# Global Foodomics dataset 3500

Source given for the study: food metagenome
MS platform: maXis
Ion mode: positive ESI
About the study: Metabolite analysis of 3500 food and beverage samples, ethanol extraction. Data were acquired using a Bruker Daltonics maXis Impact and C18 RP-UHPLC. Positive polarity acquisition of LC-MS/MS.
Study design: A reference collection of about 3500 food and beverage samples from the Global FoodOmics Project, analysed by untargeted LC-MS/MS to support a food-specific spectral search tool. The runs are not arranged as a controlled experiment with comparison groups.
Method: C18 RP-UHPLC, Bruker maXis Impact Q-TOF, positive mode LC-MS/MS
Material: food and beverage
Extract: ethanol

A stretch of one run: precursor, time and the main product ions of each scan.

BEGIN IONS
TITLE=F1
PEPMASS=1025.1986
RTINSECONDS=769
247.241 33
263.231 24
265.251 27
307.262 44
309.279 614
310.281 133
525.384 26
958.664 31
959.161 75
959.659 30
987.191 29
993.680 186
994.178 233
994.684 202
995.185 102
995.688 75
1021.189 42
1021.707 103
1022.205 158
1022.304 31
1022.711 118
1023.215 145
1023.697 157
1025.199 999
END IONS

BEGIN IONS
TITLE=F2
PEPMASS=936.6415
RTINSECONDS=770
309.277 55
310.276 43
884.917 37
898.643 30
914.268 79
914.592 85
914.934 70
919.741 34
933.147 82
933.648 86
934.149 102
934.643 148
936.642 999
END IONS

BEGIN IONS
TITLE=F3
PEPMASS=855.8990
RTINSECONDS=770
184.069 112
309.280 58
669.477 43
670.481 37
788.521 61
793.472 44
832.867 33
852.546 33
852.590 46
853.549 70
853.594 77
854.111 114
855.899 999
END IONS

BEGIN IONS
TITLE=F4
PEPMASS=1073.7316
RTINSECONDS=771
265.253 7
307.263 9
309.279 64
310.282 8
993.677 5
1006.692 7
1007.180 17
1007.693 19
1008.190 19
1008.695 9
1029.696 7
1037.710 17
1038.208 18
1038.709 19
1039.211 16
1039.706 9
1069.727 12
1070.229 9
1070.741 10
1071.246 9
1071.712 9
1072.204 6
1073.732 999
END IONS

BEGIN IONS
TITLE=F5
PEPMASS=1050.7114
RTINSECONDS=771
307.263 12
309.279 142
310.280 36
980.665 9
981.167 21
981.666 7
984.675 12
985.188 8
985.675 14
986.177 12
986.665 6
1015.695 45
1016.188 46
1016.696 56
1017.198 39
1017.697 27
1018.213 9
1018.700 8
1019.208 9
1019.707 7
1046.708 44
1047.206 68
1047.709 69
1048.215 44
1048.728 28
1050.712 999
END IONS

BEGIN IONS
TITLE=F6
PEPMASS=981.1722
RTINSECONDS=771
281.246 14
307.264 19
309.277 159
310.285 20
946.151 15
949.644 28
950.164 23
950.653 30
951.158 19
977.683 40
978.188 43
978.676 72
978.975 19
979.186 63
979.294 14
981.174 999
END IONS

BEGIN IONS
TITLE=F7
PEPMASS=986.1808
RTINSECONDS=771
281.251 15
307.260 13
309.278 119
310.279 21
949.658 33
950.145 29
950.655 25
951.150 17
951.649 19
958.662 18
981.691 22
982.180 141
982.676 110
983.180 31
983.673 33
984.167 28
984.674 622
986.182 999
END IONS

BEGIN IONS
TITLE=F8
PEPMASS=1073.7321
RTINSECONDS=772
265.254 6
307.261 7
309.279 72
310.282 15
481.263 5
525.284 5
1003.178 5
1006.682 17
1007.195 21
1007.699 22
1008.194 25
1008.693 18
1009.199 6
1009.702 6
1029.709 6
1037.702 23
1038.205 23
1038.705 30
1039.209 19
1039.712 9
1040.225 5
1069.727 9
1070.218 9
1070.734 7
1071.727 10
1072.215 8
1073.732 999
END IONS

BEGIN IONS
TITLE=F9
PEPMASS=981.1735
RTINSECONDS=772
265.249 16
309.278 142
310.280 40
945.622 15
946.138 14
949.653 30
950.152 33
950.668 22
951.165 20
977.680 52
978.179 51
978.672 64
979.181 58
979.315 13
981.172 999
END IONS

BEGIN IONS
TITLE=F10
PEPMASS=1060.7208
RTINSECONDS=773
281.241 17
283.260 16
309.278 171
310.282 34
981.160 24
993.682 90
994.186 46
994.686 61
995.190 40
995.690 25
1024.691 18
1025.155 16
1025.203 34
1025.708 17
1028.698 221
1029.206 277
1029.706 478
1030.034 17
1030.206 391
1030.710 215
1031.206 82
1031.714 55
1032.222 22
1056.725 18
1057.709 18
1058.241 20
1058.379 15
1058.699 74
1059.216 114
1060.721 999
END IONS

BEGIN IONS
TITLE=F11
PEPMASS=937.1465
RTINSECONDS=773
309.277 47
310.280 30
849.672 35
850.662 37
870.906 25
914.261 39
914.602 46
914.933 43
915.266 26
915.605 31
919.749 31
920.737 30
933.650 81
934.162 92
934.651 108
935.145 132
935.283 27
937.147 999
END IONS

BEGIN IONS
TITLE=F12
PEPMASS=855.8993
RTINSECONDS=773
146.980 64
184.072 162
309.277 79
605.454 30
670.483 29
729.450 46
788.519 52
793.492 28
794.494 31
832.215 32
832.552 55
832.889 31
833.214 48
852.551 54
853.240 61
853.596 112
854.106 64
854.218 44
855.899 999
END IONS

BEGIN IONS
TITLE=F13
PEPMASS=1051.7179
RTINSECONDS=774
309.279 67
310.284 15
981.176 6
985.176 7
985.684 6
1007.676 6
1015.696 17
1016.192 23
1016.693 25
1017.202 18
1017.705 9
1047.715 13
1048.217 16
1048.725 11
1049.231 9
1049.706 7
1051.718 999
END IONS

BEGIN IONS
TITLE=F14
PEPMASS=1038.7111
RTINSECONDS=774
281.244 12
283.257 9
307.265 10
309.279 148
310.284 20
937.632 10
971.663 24
972.162 36
972.670 34
973.188 14
994.175 9
1002.689 29
1003.179 25
1003.691 21
1006.684 101
1007.188 117
1007.694 238
1008.198 152
1008.697 65
1009.197 41
1009.690 16
1034.206 10
1034.726 10
1035.207 15
1035.706 19
1036.195 20
1036.689 51
1036.929 10
1036.992 11
1037.199 88
1038.710 999
END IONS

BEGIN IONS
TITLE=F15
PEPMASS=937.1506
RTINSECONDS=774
309.279 94
849.656 46
850.658 25
885.241 32
914.261 41
914.597 37
914.938 55
915.268 51
919.713 22
920.741 27
933.654 67
934.150 91
934.654 112
935.150 88
935.274 23
937.146 999
END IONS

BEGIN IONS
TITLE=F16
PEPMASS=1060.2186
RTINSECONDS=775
283.259 27
309.277 139
310.281 53
993.675 32
994.185 72
994.688 69
995.180 57
995.692 23
1015.666 18
1016.695 24
1017.223 19
1024.703 22
1025.199 42
1025.695 48
1028.700 235
1029.203 298
1029.705 563
1030.208 443
1030.712 258
1031.208 99
1031.712 41
1055.715 17
1056.232 26
1056.733 25
1057.222 23
1057.721 27
1058.214 28
1058.715 118
1060.220 999
END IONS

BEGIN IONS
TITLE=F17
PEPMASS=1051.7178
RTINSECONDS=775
307.262 5
309.279 65
310.283 16
981.665 7
984.671 6
985.180 5
985.681 8
986.182 9
1015.684 14
1016.190 19
1016.697 20
1017.196 17
1017.706 11
1047.713 16
1048.215 15
1048.730 8
1049.217 8
1049.732 6
1051.718 999
END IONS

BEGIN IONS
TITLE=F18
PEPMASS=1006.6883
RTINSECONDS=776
307.262 17
309.278 109
310.278 25
311.285 10
936.640 16
937.136 8
937.645 10
971.670 51
972.168 50
972.669 43
973.176 50
973.672 21
973.821 8
974.179 9
1002.682 162
1003.184 339
1003.686 269
1004.187 132
1004.692 86
1006.686 999
END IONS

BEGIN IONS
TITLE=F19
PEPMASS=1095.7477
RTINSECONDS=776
307.262 8
309.277 82
310.281 20
481.262 10
1007.693 17
1008.199 28
1008.693 13
1015.688 8
1016.697 8
1028.698 43
1029.199 52
1029.705 90
1030.208 87
1030.713 46
1031.207 21
1031.697 10
1051.210 9
1051.723 18
1052.216 14
1052.716 9
1059.714 21
1060.215 20
1060.718 25
1061.222 21
1061.718 17
1062.726 7
1063.731 8
1066.735 7
1091.759 14
1092.251 16
1092.750 19
1093.260 7
1093.649 8
1093.730 12
1093.791 13
1095.745 999
END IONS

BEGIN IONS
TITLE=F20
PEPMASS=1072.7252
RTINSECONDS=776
309.278 213
310.282 35
481.265 12
569.311 12
745.507 11
985.682 22
986.186 12
993.683 14
994.178 10
1002.682 16
1003.191 17
1006.683 43
1007.191 45
1007.691 47
1008.197 53
1008.701 28
1009.205 11
1029.194 28
1029.702 11
1030.207 18
1037.705 38
1038.204 35
1038.714 44
1039.208 40
1039.722 40
1040.212 14
1040.718 9
1041.225 18
1068.737 60
1069.229 57
1069.732 44
1070.242 29
1070.721 27
1072.725 999
END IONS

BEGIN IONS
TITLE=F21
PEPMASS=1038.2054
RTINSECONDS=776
265.252 14
281.246 11
283.263 40
307.257 20
309.278 121
310.280 40
481.262 15
958.651 11
959.169 11
971.668 37
972.161 57
972.669 35
973.182 27
994.143 11
994.675 12
1002.687 38
1003.187 32
1003.683 38
1006.688 136
1007.186 147
1007.693 255
1008.192 185
1008.695 91
1009.199 55
1009.696 20
1034.229 18
1034.723 13
1035.206 13
1035.699 20
1036.220 19
1036.694 94
1038.206 999
END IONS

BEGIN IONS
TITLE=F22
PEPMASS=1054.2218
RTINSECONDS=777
1050.712 359
1051.214 505
1051.718 995
1052.220 999
1054.221 86
END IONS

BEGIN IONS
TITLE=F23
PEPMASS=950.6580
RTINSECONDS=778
309.279 88
310.283 41
884.909 30
914.630 48
915.130 59
915.642 44
928.940 31
946.661 54
947.154 52
947.648 63
948.641 64
950.657 999
END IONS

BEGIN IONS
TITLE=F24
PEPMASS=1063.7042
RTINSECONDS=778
309.279 67
310.282 38
986.173 27
993.675 47
994.184 65
994.684 64
995.182 54
995.696 43
1028.697 196
1029.195 284
1029.703 501
1030.205 449
1030.705 279
1031.210 118
1031.722 70
1032.210 61
1059.716 291
1060.217 707
1060.722 999
1061.225 705
1061.726 468
END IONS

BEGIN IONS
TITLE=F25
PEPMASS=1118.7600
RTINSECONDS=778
309.277 141
310.288 28
1007.179 24
1007.713 29
1030.203 26
1030.716 47
1031.216 45
1050.725 64
1051.209 154
1051.716 205
1052.220 272
1052.722 163
1053.224 79
1053.726 30
1054.223 34
1073.208 37
1073.730 26
1074.240 32
1074.729 28
1081.748 29
1082.225 43
1082.734 41
1086.739 30
1088.737 37
1089.237 43
1089.737 36
1090.223 30
1095.715 28
1114.742 24
1115.251 25
1115.754 40
1116.242 37
1116.631 25
1116.751 622
1117.256 858
1118.763 999
END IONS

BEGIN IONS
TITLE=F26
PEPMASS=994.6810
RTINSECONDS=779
265.255 8
281.247 8
283.263 17
309.279 97
310.279 24
949.638 7
950.167 7
958.660 36
959.152 31
959.659 24
960.167 9
962.652 13
963.148 7
963.670 17
964.159 12
990.683 11
991.180 12
991.683 10
992.174 12
992.667 19
992.959 8
993.119 9
994.683 999
END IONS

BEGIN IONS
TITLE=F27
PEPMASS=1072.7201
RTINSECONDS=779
307.261 22
309.278 210
310.283 29
870.899 13
972.679 19
973.181 16
986.182 20
1002.678 15
1006.677 45
1007.186 73
1007.693 84
1008.193 65
1008.701 46
1009.193 14
1029.193 13
1029.682 15
1030.206 23
1030.707 17
1037.706 42
1038.213 45
1038.701 53
1039.215 22
1039.717 37
1040.205 17
1068.730 53
1069.229 71
1069.731 43
1070.222 34
1070.740 34
1072.725 999
END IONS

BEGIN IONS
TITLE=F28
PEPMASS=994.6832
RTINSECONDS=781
281.245 13
283.260 19
307.263 16
309.279 124
310.279 21
826.518 9
957.672 11
958.654 30
959.157 37
959.666 24
960.172 20
962.649 12
963.164 20
963.666 19
964.176 22
964.688 9
990.669 8
991.179 18
991.677 12
992.182 9
992.675 32
993.180 39
994.682 999
END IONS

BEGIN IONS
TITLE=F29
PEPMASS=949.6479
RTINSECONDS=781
309.280 125
855.551 25
870.926 25
900.589 35
914.651 31
915.132 39
915.635 24
929.619 34
945.648 127
946.149 192
946.654 91
947.158 77
947.665 46
949.654 999
END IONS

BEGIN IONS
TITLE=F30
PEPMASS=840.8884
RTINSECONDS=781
146.981 45
184.074 182
309.277 92
817.543 62
817.881 78
818.212 54
818.550 44
838.222 81
838.524 46
838.574 92
838.883 62
839.228 55
840.888 999
END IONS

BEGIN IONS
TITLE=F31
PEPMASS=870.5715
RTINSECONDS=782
146.981 25
184.071 24
309.277 64
310.283 32
742.448 16
808.485 33
846.899 33
847.225 51
847.575 30
847.907 22
867.594 26
868.101 22
868.611 20
870.574 999
END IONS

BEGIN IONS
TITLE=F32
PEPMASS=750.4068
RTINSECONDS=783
146.981 36
184.071 105
359.259 26
709.381 999
710.384 468
711.379 472
712.383 173
713.379 22
END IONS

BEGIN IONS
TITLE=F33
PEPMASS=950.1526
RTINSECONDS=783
296.057 22
309.277 84
814.540 26
855.896 32
856.249 30
870.571 28
885.241 24
891.589 22
900.267 36
914.620 46
915.140 22
929.605 28
929.951 43
946.157 64
946.651 78
947.157 45
947.646 49
948.159 40
950.154 999
END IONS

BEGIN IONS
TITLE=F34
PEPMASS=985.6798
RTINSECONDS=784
265.253 9
307.257 7
309.280 59
310.282 12
841.566 8
930.300 7
949.645 19
950.153 18
950.661 21
951.159 14
964.296 10
981.174 14
981.671 123
982.180 141
982.681 66
983.182 35
983.677 34
983.955 11
984.171 15
985.679 999
END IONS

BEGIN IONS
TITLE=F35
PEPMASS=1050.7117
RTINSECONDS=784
307.261 13
309.278 159
310.281 30
525.377 8
569.411 10
971.674 16
972.168 7
981.154 17
981.678 13
984.685 15
985.174 28
985.684 38
986.182 25
986.674 19
1007.698 25
1008.201 25
1008.685 16
1015.701 32
1016.196 37
1016.695 27
1017.200 25
1017.696 9
1018.206 12
1046.715 44
1047.209 37
1047.718 45
1048.212 18
1048.338 12
1048.695 14
1048.729 15
1050.713 999
END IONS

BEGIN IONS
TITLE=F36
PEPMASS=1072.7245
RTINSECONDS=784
307.260 19
309.278 246
310.284 45
525.377 16
984.664 22
985.171 40
985.680 52
986.183 49
986.685 34
987.194 21
994.183 23
994.692 18
995.185 17
1006.682 49
1007.193 60
1007.694 106
1008.197 100
1008.700 67
1009.204 18
1028.698 23
1029.203 17
1029.707 37
1030.205 33
1030.712 23
1037.708 30
1038.193 27
1038.686 28
1039.193 21
1039.703 24
1068.736 65
1069.231 97
1069.729 44
1070.241 34
1070.706 21
1070.750 34
1072.726 999
END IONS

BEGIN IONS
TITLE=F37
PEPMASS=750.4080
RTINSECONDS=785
146.981 35
184.072 291
359.256 124
360.259 26
361.276 25
390.275 20
567.436 44
611.500 51
612.504 34
691.436 27
709.381 999
710.385 462
711.382 482
712.384 189
713.392 20
750.412 29
END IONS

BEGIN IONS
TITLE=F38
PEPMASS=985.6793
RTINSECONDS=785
265.255 7
281.250 8
283.258 6
307.263 16
309.278 86
310.284 29
870.921 7
914.649 9
949.638 11
950.154 13
950.657 18
951.162 13
953.635 7
959.168 8
959.662 7
981.161 12
981.672 107
982.174 118
982.672 53
983.182 24
983.667 25
983.975 8
984.074 8
985.680 999
END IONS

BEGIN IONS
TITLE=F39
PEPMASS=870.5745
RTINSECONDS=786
146.980 16
184.072 76
309.280 85
310.285 16
311.285 15
693.487 24
800.520 26
808.488 48
809.448 18
809.495 22
817.485 16
826.212 29
826.552 31
826.883 22
841.236 17
842.213 14
846.898 21
847.234 48
847.569 24
847.883 16
848.231 14
855.556 24
855.886 16
856.567 14
867.555 19
868.534 25
868.593 25
868.918 15
870.574 999
END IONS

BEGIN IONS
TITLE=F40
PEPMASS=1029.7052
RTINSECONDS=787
265.254 8
307.265 6
309.279 65
310.279 21
826.536 15
827.542 6
834.507 6
958.673 5
959.161 7
993.670 10
994.182 12
994.688 12
995.185 11
995.685 6
1025.705 7
1026.214 11
1026.702 13
1027.217 7
1027.313 5
1027.697 16
1027.999 7
1029.705 999
END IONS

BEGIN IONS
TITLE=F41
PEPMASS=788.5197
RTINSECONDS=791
86.095 26
120.964 32
146.980 153
164.007 47
184.072 999
185.074 44
299.257 25
487.221 27
583.471 44
584.474 27
605.455 259
605.549 78
606.459 104
607.455 29
623.509 29
624.501 21
645.484 111
646.489 58
649.519 225
650.521 80
729.447 174
730.452 83
731.451 20
743.460 62
744.467 33
786.505 90
788.522 202
END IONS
